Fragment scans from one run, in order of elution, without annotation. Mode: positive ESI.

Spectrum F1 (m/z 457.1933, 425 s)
mz,intensity
454.417,98
415.261,65
359.844,40
352.706,67
346.799,88
273.168,100
260.107,63
201.131,60
191.962,12
178.167,77
159.086,70
139.181,72

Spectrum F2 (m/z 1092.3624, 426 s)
mz,intensity
580.321,48
579.337,100
578.341,97
577.335,88
576.351,30
411.151,27
409.148,73
381.312,27
367.163,28
358.147,26
329.031,38
257.948,29
240.958,39
226.946,28

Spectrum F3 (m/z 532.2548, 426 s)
mz,intensity
516.302,34
509.658,54
403.175,62
334.130,36
264.119,40
233.186,30
177.133,31
165.081,38
163.958,34
161.024,38
143.015,100
133.065,40
115.020,35
107.102,33

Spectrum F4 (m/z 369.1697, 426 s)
mz,intensity
337.181,96
328.067,36
324.318,87
286.194,100
269.264,79
202.168,77
176.107,60
175.220,11
170.105,49
129.114,94
120.985,66

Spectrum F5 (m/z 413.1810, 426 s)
mz,intensity
410.255,41
387.176,71
371.165,61
337.741,8
331.106,73
272.941,78
246.047,61
239.009,100
235.285,29
233.037,78
209.152,25
181.021,85

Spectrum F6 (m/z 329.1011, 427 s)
mz,intensity
327.188,32
311.147,34
237.982,28
235.001,28
208.985,34
182.935,29
180.960,30
180.922,30
166.924,32
163.946,31
162.936,100
157.019,28
135.114,33
109.067,39

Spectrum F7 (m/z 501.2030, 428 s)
mz,intensity
499.376,67
499.309,62
483.852,69
466.541,38
417.149,69
377.899,51
363.022,40
316.247,49
313.189,73
297.094,64
291.763,100
244.778,67
184.889,73
166.092,95

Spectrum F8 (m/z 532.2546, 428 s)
mz,intensity
530.466,52
445.286,58
403.175,52
342.255,53
262.994,65
229.915,52
161.020,77
143.017,96
133.065,60
124.122,61
121.127,52
119.084,97
115.024,100
104.999,51

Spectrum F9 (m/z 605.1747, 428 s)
mz,intensity
603.404,52
603.154,17
548.378,17
539.399,33
538.404,35
537.400,100
530.462,16
501.192,18
391.263,17
310.315,21
281.292,18
213.015,18
158.955,19
120.089,18

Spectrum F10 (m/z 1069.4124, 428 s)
mz,intensity
556.371,24
555.368,12
555.281,10
555.248,9
554.557,9
554.374,11
554.263,44
553.367,61
553.253,100
539.369,8
538.392,8
536.415,8
508.773,8
326.900,7

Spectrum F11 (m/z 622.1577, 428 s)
mz,intensity
620.413,38
619.427,34
578.339,46
539.401,63
538.381,44
537.384,85
395.158,33
242.959,60
240.957,100
224.943,52
222.976,33
189.059,34
188.960,32
170.937,33

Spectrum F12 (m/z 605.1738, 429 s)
mz,intensity
603.402,49
588.353,12
538.398,52
537.887,18
537.394,100
471.222,13
372.660,13
367.716,16
346.791,18
226.173,12
195.144,13
184.881,11
179.154,14
108.089,15

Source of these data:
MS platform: maXis
Run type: standard
Method: Bruker maXis qTOF, positive ESI, C18 reversed phase LC-MS/MS
Data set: NIH Natural Products Library
